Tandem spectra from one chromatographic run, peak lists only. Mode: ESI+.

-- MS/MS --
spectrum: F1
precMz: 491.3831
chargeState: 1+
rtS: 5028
| m/z | 相対強度 |
| ----- | ----- |
| 255.1624 | 4 |
| 270.2188 | 4 |
| 291.1917 | 5 |
| 309.2035 | 3 |
| 329.1456 | 4 |
| 333.2418 | 4 |
| 355.1032 | 4 |
| 361.2460 | 3 |
| 377.2451 | 4 |
| 391.2694 | 10 |
| 392.3134 | 11 |
| 403.2645 | 24 |
| 417.3494 | 9 |
| 431.2313 | 34 |
| 433.4207 | 16 |
| 434.3511 | 5 |
| 435.2451 | 15 |
| 445.4617 | 5 |
| 446.3693 | 6 |
| 447.5305 | 6 |
| 449.8593 | 12 |
| 455.2228 | 11 |
| 456.2434 | 4 |
| 472.7109 | 7 |
| 473.3719 | 100 |
| 474.3047 | 14 |
| 482.7102 | 12 |
| 491.3774 | 36 |

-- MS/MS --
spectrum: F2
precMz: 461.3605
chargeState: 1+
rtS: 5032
| m/z | 相対強度 |
| ----- | ----- |
| 100.1119 | 10 |
| 101.1148 | 5 |
| 137.0559 | 3 |
| 149.0226 | 100 |
| 181.0816 | 7 |
| 183.0608 | 3 |
| 195.0975 | 4 |
| 197.0798 | 4 |
| 255.1186 | 14 |
| 269.1350 | 7 |
| 313.1581 | 4 |
| 329.1541 | 5 |
| 387.1683 | 10 |
| 389.2510 | 4 |

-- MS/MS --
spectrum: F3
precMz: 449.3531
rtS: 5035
| m/z | 相対強度 |
| ----- | ----- |
| 85.1128 | 23 |
| 100.1161 | 11 |
| 123.1382 | 3 |
| 141.0586 | 68 |
| 142.1047 | 53 |
| 143.0822 | 14 |
| 149.0380 | 6 |
| 150.0886 | 6 |
| 289.0539 | 34 |
| 290.1699 | 100 |
| 291.1761 | 84 |
| 308.2806 | 23 |
| 309.1908 | 38 |
| 319.2632 | 4 |
| 359.2326 | 3 |
| 361.3019 | 9 |
| 386.3343 | 3 |
| 389.3308 | 27 |
| 391.4618 | 10 |
| 406.4614 | 3 |
| 407.3935 | 5 |
| 413.4131 | 8 |
| 421.3815 | 3 |
| 430.4625 | 6 |
| 431.3768 | 73 |
| 432.4166 | 14 |
| 433.1668 | 10 |
| 440.3472 | 6 |

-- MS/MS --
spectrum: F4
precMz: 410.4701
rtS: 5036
| m/z | 相対強度 |
| ----- | ----- |
| 97.1064 | 5 |
| 123.0550 | 5 |
| 164.0720 | 5 |
| 209.0788 | 5 |
| 216.9662 | 100 |
| 222.2144 | 6 |
| 223.1149 | 4 |
| 278.1750 | 6 |
| 279.1314 | 6 |
| 293.2011 | 5 |
| 295.2302 | 5 |
| 311.2708 | 8 |
| 322.3076 | 6 |
| 323.2182 | 5 |
| 325.2006 | 7 |
| 336.2842 | 11 |
| 337.2857 | 6 |
| 350.2900 | 28 |
| 351.2558 | 15 |
| 352.2433 | 10 |
| 353.1754 | 8 |
| 364.2519 | 7 |
| 365.2840 | 11 |
| 369.2878 | 7 |
| 374.2762 | 8 |
| 375.3064 | 8 |
| 392.3054 | 92 |
| 393.2694 | 62 |

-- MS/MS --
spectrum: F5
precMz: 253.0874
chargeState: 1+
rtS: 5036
| m/z | 相対強度 |
| ----- | ----- |
| 95.0852 | 4 |
| 100.1118 | 7 |
| 108.9261 | 83 |
| 109.1008 | 4 |
| 116.9675 | 10 |
| 123.0802 | 4 |
| 126.9366 | 15 |
| 132.9623 | 26 |
| 149.1315 | 4 |
| 150.9727 | 6 |
| 168.9832 | 100 |
| 179.0671 | 5 |
| 195.0349 | 6 |
| 195.0994 | 5 |
| 211.0298 | 19 |
| 211.1520 | 3 |
| 217.1571 | 3 |

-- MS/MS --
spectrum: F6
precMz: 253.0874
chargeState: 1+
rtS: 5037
| m/z | 相対強度 |
| ----- | ----- |
| 123.0658 | 3 |
| 168.9502 | 5 |
| 175.1562 | 3 |
| 179.1133 | 6 |
| 193.0847 | 14 |
| 195.0493 | 17 |
| 197.1123 | 5 |
| 210.9600 | 100 |
| 217.2043 | 11 |
| 235.1740 | 56 |
| 236.1566 | 4 |

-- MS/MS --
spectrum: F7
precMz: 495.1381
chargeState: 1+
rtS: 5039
| m/z | 相対強度 |
| ----- | ----- |
| 259.0636 | 100 |
| 327.0764 | 4 |
| 383.1388 | 15 |
| 439.2009 | 30 |

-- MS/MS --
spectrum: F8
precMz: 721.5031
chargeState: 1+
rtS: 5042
| m/z | 相対強度 |
| ----- | ----- |
| 100.1122 | 9 |
| 123.0415 | 8 |
| 172.9349 | 5 |
| 181.0817 | 6 |
| 184.0723 | 100 |
| 185.0757 | 15 |
| 197.0763 | 6 |
| 360.8562 | 5 |
| 431.8732 | 5 |
| 486.4554 | 6 |
| 718.3893 | 7 |

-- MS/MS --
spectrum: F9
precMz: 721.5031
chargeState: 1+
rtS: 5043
| m/z | 相対強度 |
| ----- | ----- |
| 184.0429 | 27 |
| 329.1772 | 9 |
| 397.3676 | 10 |
| 447.4841 | 9 |
| 459.4416 | 9 |
| 469.3524 | 16 |
| 477.4107 | 15 |
| 485.3201 | 8 |
| 517.4672 | 9 |
| 533.4006 | 12 |
| 559.2069 | 9 |
| 575.1015 | 14 |
| 578.5591 | 10 |
| 589.4261 | 14 |
| 591.4667 | 13 |
| 595.3540 | 10 |
| 597.4575 | 8 |
| 623.6628 | 15 |
| 633.5131 | 11 |
| 661.5575 | 55 |
| 663.5437 | 23 |
| 665.5739 | 9 |
| 685.7924 | 12 |
| 686.6237 | 9 |
| 687.5344 | 10 |
| 703.5122 | 100 |
| 704.7393 | 8 |
| 711.4987 | 8 |

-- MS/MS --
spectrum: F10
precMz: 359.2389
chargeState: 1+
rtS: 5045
| m/z | 相対強度 |
| ----- | ----- |
| 123.0626 | 16 |
| 137.1169 | 11 |
| 167.2128 | 10 |
| 174.9590 | 5 |
| 177.0181 | 6 |
| 197.0278 | 19 |
| 211.1085 | 13 |
| 227.1372 | 8 |
| 229.2820 | 10 |
| 253.1969 | 5 |
| 256.2223 | 6 |
| 269.0342 | 7 |
| 270.1940 | 7 |
| 271.1128 | 30 |
| 282.9098 | 7 |
| 285.1620 | 26 |
| 295.3041 | 9 |
| 299.0945 | 40 |
| 301.1732 | 16 |
| 303.2868 | 9 |
| 311.1193 | 7 |
| 313.2141 | 16 |
| 314.1642 | 11 |
| 317.0832 | 19 |
| 323.3430 | 14 |
| 341.1942 | 100 |
| 342.1850 | 46 |
| 343.0432 | 8 |

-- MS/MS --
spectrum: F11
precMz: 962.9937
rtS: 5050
| m/z | 相対強度 |
| ----- | ----- |
| 311.3477 | 15 |
| 448.6866 | 10 |
| 491.2703 | 7 |
| 559.5778 | 7 |
| 611.2789 | 7 |
| 660.3973 | 8 |
| 736.4642 | 7 |
| 756.6670 | 8 |
| 768.8911 | 9 |
| 773.4050 | 7 |
| 844.7827 | 8 |
| 866.9615 | 7 |
| 875.3700 | 16 |
| 877.8424 | 9 |
| 881.2872 | 11 |
| 888.7166 | 10 |
| 900.3351 | 8 |
| 902.8044 | 38 |
| 903.7753 | 21 |
| 904.8965 | 51 |
| 919.0255 | 10 |
| 920.3059 | 13 |
| 927.1172 | 7 |
| 927.8370 | 25 |
| 928.6555 | 15 |
| 944.8232 | 37 |
| 945.8903 | 99 |
| 962.9895 | 100 |

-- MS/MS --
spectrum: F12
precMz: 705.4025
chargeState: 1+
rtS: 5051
| m/z | 相対強度 |
| ----- | ----- |
| 102.0443 | 4 |
| 108.0002 | 3 |
| 123.0418 | 6 |
| 142.9254 | 3 |
| 174.9031 | 4 |
| 181.0812 | 9 |
| 184.0723 | 38 |
| 195.0965 | 9 |
| 197.0777 | 7 |
| 255.1215 | 5 |
| 259.0634 | 100 |
| 285.9933 | 3 |
| 353.1932 | 5 |
| 380.3730 | 4 |
| 453.2192 | 9 |
| 469.3261 | 25 |
| 579.3557 | 15 |

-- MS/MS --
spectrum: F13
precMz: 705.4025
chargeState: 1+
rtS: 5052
| m/z | 相対強度 |
| ----- | ----- |
| 184.0260 | 7 |
| 258.9931 | 62 |
| 469.3490 | 100 |
| 470.1632 | 3 |
| 559.5200 | 3 |
| 564.6589 | 3 |
| 573.4626 | 3 |
| 575.3762 | 7 |
| 579.3931 | 15 |
| 631.4214 | 5 |
| 645.5438 | 13 |
| 647.5753 | 4 |
| 686.8223 | 7 |
| 687.6140 | 26 |

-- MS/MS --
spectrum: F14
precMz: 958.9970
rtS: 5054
| m/z | 相対強度 |
| ----- | ----- |
| 581.4200 | 12 |
| 645.1735 | 12 |
| 691.3088 | 14 |
| 697.2888 | 9 |
| 726.4628 | 9 |
| 730.8134 | 9 |
| 765.0829 | 13 |
| 773.3280 | 10 |
| 784.6506 | 9 |
| 813.5625 | 15 |
| 841.2275 | 13 |
| 848.2836 | 13 |
| 870.9011 | 12 |
| 872.6500 | 15 |
| 874.5964 | 9 |
| 882.3883 | 12 |
| 896.8695 | 16 |
| 898.8701 | 23 |
| 899.7817 | 27 |
| 901.0210 | 79 |
| 910.9906 | 14 |
| 913.0859 | 13 |
| 913.8112 | 13 |
| 917.1959 | 9 |
| 923.2383 | 12 |
| 924.3224 | 14 |
| 940.9535 | 100 |
| 941.9447 | 33 |

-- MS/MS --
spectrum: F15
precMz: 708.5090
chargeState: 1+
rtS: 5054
| m/z | 相対強度 |
| ----- | ----- |
| 100.1116 | 5 |
| 184.0724 | 6 |
| 185.0762 | 3 |
| 374.8543 | 4 |
| 430.7955 | 4 |
| 439.2000 | 6 |
| 448.8038 | 23 |
| 452.9698 | 4 |
| 495.2637 | 76 |
| 513.8886 | 3 |
| 514.8855 | 38 |
| 516.9022 | 12 |
| 532.8975 | 11 |
| 540.8850 | 13 |
| 541.8880 | 3 |
| 542.8815 | 15 |
| 550.9111 | 5 |
| 551.3254 | 100 |
| 558.9470 | 15 |
| 607.3883 | 54 |
| 622.8038 | 27 |
| 663.4478 | 9 |

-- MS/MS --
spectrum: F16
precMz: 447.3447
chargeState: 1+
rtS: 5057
| m/z | 相対強度 |
| ----- | ----- |
| 85.1114 | 19 |
| 99.0633 | 17 |
| 141.0295 | 74 |
| 148.9718 | 6 |
| 289.0645 | 100 |
| 307.1529 | 37 |
| 431.1215 | 3 |

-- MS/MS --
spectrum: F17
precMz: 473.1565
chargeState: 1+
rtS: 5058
| m/z | 相対強度 |
| ----- | ----- |
| 100.1119 | 4 |
| 103.0750 | 19 |
| 116.9675 | 17 |
| 123.0411 | 5 |
| 137.0574 | 4 |
| 181.0823 | 6 |
| 184.9831 | 4 |
| 195.0349 | 100 |
| 195.0998 | 3 |
| 197.0758 | 4 |
| 209.0767 | 8 |
| 217.0147 | 4 |
| 237.0817 | 36 |
| 255.1202 | 6 |
| 267.1181 | 10 |
| 281.1348 | 7 |
| 296.9400 | 12 |
| 313.1588 | 4 |
| 325.1618 | 5 |
| 341.1548 | 5 |
| 361.1567 | 8 |
| 417.2173 | 16 |

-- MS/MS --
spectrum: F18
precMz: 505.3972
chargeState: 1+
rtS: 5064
| m/z | 相対強度 |
| ----- | ----- |
| 174.1946 | 6 |
| 221.2097 | 4 |
| 271.2562 | 5 |
| 282.8929 | 5 |
| 311.3094 | 10 |
| 343.2358 | 8 |
| 375.3420 | 6 |
| 385.3026 | 4 |
| 389.4704 | 6 |
| 391.2986 | 5 |
| 415.2237 | 5 |
| 417.4454 | 15 |
| 419.3757 | 9 |
| 421.3582 | 5 |
| 431.3531 | 8 |
| 443.4357 | 7 |
| 445.4286 | 18 |
| 446.9023 | 28 |
| 448.3303 | 5 |
| 459.3438 | 6 |
| 460.4165 | 16 |
| 461.3997 | 11 |
| 469.3804 | 10 |
| 470.4120 | 12 |
| 486.4928 | 8 |
| 487.4439 | 100 |
| 488.3266 | 13 |
| 489.2414 | 7 |

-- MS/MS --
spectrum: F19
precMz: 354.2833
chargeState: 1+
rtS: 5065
| m/z | 相対強度 |
| ----- | ----- |
| 103.0784 | 100 |
| 175.0906 | 69 |
| 337.2531 | 27 |

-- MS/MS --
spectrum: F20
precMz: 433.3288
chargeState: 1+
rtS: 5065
| m/z | 相対強度 |
| ----- | ----- |
| 98.9838 | 100 |
| 149.0225 | 37 |
| 208.9520 | 14 |
| 210.9489 | 16 |

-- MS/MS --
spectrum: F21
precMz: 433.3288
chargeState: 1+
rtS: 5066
| m/z | 相対強度 |
| ----- | ----- |
| 85.1159 | 34 |
| 99.0513 | 16 |
| 127.0656 | 67 |
| 141.0631 | 64 |
| 148.9747 | 19 |
| 208.9741 | 5 |
| 210.9332 | 7 |
| 239.0479 | 4 |
| 275.0594 | 97 |
| 275.7335 | 5 |
| 289.0857 | 100 |
| 293.2322 | 32 |
| 307.1649 | 26 |
| 318.9606 | 9 |
| 320.9134 | 65 |
| 321.8841 | 4 |
| 322.9340 | 43 |
| 345.2113 | 5 |
| 373.2335 | 6 |
| 375.3387 | 4 |
| 415.4371 | 19 |
| 416.3459 | 8 |
| 424.8040 | 3 |
| 433.3252 | 10 |

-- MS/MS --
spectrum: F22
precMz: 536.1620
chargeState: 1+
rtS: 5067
| m/z | 相対強度 |
| ----- | ----- |
| 100.1118 | 5 |
| 149.0441 | 55 |
| 167.0546 | 13 |
| 221.0832 | 13 |
| 223.0625 | 11 |
| 225.0421 | 4 |
| 239.0939 | 5 |
| 281.0499 | 72 |
| 299.0605 | 100 |
| 326.9641 | 5 |
| 341.0161 | 10 |
| 344.9745 | 25 |
| 359.0270 | 16 |
| 415.0347 | 45 |
| 417.8552 | 5 |
| 476.8689 | 6 |

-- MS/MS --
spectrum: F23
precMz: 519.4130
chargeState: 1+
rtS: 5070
| m/z | 相対強度 |
| ----- | ----- |
| 195.1334 | 6 |
| 253.1750 | 9 |
| 255.1671 | 11 |
| 281.0659 | 13 |
| 313.1974 | 9 |
| 327.2031 | 9 |
| 349.2781 | 6 |
| 357.1548 | 6 |
| 371.3750 | 7 |
| 387.3769 | 9 |
| 405.3824 | 6 |
| 420.3178 | 7 |
| 431.3058 | 15 |
| 445.3731 | 18 |
| 447.4098 | 5 |
| 457.4183 | 11 |
| 458.6555 | 7 |
| 459.3358 | 29 |
| 461.4109 | 17 |
| 473.4196 | 6 |
| 474.2595 | 9 |
| 475.3471 | 9 |
| 483.4825 | 11 |
| 500.4886 | 13 |
| 501.4547 | 100 |
| 502.3109 | 16 |
| 503.1436 | 10 |
| 519.4183 | 53 |

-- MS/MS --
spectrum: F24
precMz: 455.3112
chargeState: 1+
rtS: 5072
| m/z | 相対強度 |
| ----- | ----- |
| 209.1296 | 23 |
| 223.0945 | 8 |
| 237.1588 | 12 |
| 253.1697 | 9 |
| 255.1872 | 9 |
| 267.2136 | 18 |
| 281.1054 | 10 |
| 295.2419 | 11 |
| 307.1721 | 12 |
| 309.2539 | 12 |
| 315.1685 | 27 |
| 323.1756 | 11 |
| 325.2643 | 29 |
| 329.2297 | 32 |
| 339.2241 | 11 |
| 341.3669 | 12 |
| 365.3326 | 10 |
| 367.2527 | 20 |
| 381.2498 | 17 |
| 383.2236 | 8 |
| 395.2068 | 38 |
| 397.2648 | 16 |
| 399.2076 | 9 |
| 419.3312 | 13 |
| 420.3901 | 9 |
| 436.6920 | 12 |
| 437.3655 | 100 |
| 438.4250 | 24 |

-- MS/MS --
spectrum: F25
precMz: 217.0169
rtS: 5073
| m/z | 相対強度 |
| ----- | ----- |
| 114.1100 | 5 |
| 115.0687 | 4 |
| 117.1319 | 6 |
| 119.0759 | 5 |
| 129.1390 | 5 |
| 143.0963 | 4 |
| 147.1157 | 11 |
| 155.1442 | 37 |
| 157.0298 | 77 |
| 157.9747 | 36 |
| 161.1609 | 5 |
| 173.0571 | 51 |
| 174.2158 | 4 |
| 175.2126 | 21 |
| 176.0404 | 50 |
| 182.1313 | 5 |
| 183.1533 | 3 |
| 185.0030 | 9 |
| 198.2494 | 7 |
| 199.1332 | 100 |
| 200.1709 | 16 |

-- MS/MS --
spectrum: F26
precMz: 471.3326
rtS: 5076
| m/z | 相対強度 |
| ----- | ----- |
| 209.1328 | 14 |
| 223.2731 | 17 |
| 235.0935 | 12 |
| 237.1104 | 13 |
| 251.2709 | 15 |
| 253.0930 | 11 |
| 267.1126 | 12 |
| 270.3160 | 35 |
| 271.3339 | 28 |
| 281.3176 | 13 |
| 283.2142 | 14 |
| 297.1763 | 14 |
| 309.2755 | 12 |
| 323.2162 | 17 |
| 325.2996 | 16 |
| 330.2866 | 12 |
| 331.3143 | 20 |
| 339.2039 | 13 |
| 341.2878 | 22 |
| 353.3171 | 12 |
| 359.2201 | 12 |
| 383.3075 | 18 |
| 397.2897 | 17 |
| 411.2964 | 47 |
| 413.3529 | 40 |
| 435.3812 | 14 |
| 453.5052 | 100 |
| 454.3525 | 37 |

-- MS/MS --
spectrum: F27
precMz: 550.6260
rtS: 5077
| m/z | 相対強度 |
| ----- | ----- |
| 221.0318 | 38 |
| 239.1871 | 7 |
| 270.1763 | 22 |
| 295.0772 | 25 |
| 350.2862 | 25 |
| 369.1791 | 41 |
| 443.1821 | 26 |
| 451.4557 | 5 |
| 490.5058 | 9 |
| 491.5380 | 8 |
| 492.4965 | 6 |
| 493.3461 | 7 |
| 495.4096 | 38 |
| 515.4761 | 5 |
| 517.2126 | 6 |
| 532.6793 | 83 |
| 533.3112 | 100 |
| 534.1160 | 25 |
| 541.6919 | 8 |

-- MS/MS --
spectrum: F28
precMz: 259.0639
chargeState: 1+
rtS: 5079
| m/z | 相対強度 |
| ----- | ----- |
| 83.0876 | 5 |
| 101.0768 | 3 |
| 123.0695 | 4 |
| 156.9916 | 20 |
| 159.0549 | 5 |
| 171.1958 | 3 |
| 175.1331 | 36 |
| 185.2184 | 16 |
| 189.1689 | 9 |
| 198.1429 | 4 |
| 199.0940 | 39 |
| 201.2071 | 9 |
| 211.1732 | 8 |
| 213.0714 | 12 |
| 215.1177 | 8 |
| 216.1838 | 7 |
| 217.0889 | 82 |
| 223.1921 | 5 |
| 224.1110 | 5 |
| 231.2103 | 24 |
| 241.1833 | 100 |
| 242.0999 | 61 |
| 257.1552 | 5 |

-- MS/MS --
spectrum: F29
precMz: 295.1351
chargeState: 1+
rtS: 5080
| m/z | 相対強度 |
| ----- | ----- |
| 123.0613 | 8 |
| 137.0804 | 6 |
| 139.0737 | 3 |
| 149.0459 | 7 |
| 159.1731 | 5 |
| 165.0533 | 5 |
| 177.0538 | 4 |
| 179.0158 | 6 |
| 181.0378 | 5 |
| 183.1440 | 4 |
| 197.2522 | 3 |
| 206.9717 | 35 |
| 221.0515 | 8 |
| 225.0857 | 4 |
| 235.0791 | 17 |
| 237.0299 | 98 |
| 238.0493 | 5 |
| 239.1944 | 3 |
| 249.2864 | 9 |
| 253.1512 | 8 |
| 259.1970 | 11 |
| 263.2571 | 5 |
| 267.2023 | 6 |
| 276.3475 | 4 |
| 277.1715 | 100 |
| 278.0837 | 14 |

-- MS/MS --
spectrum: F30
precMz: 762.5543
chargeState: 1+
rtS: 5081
| m/z | 相対強度 |
| ----- | ----- |
| 100.1117 | 100 |
| 184.0723 | 74 |
| 185.0759 | 4 |
| 495.2630 | 9 |
| 551.3254 | 16 |
| 607.3884 | 10 |

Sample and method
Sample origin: Mus musculus
Instrument: LTQ Orbitrap Velos Pro
Sample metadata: time: 2 days; material: lung; method: lipidomics LC-MS/MS positive mode, LTQ Orbitrap Velos Pro
Data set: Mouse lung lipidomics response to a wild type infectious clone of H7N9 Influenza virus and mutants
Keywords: omics, lipidomics, H7N9
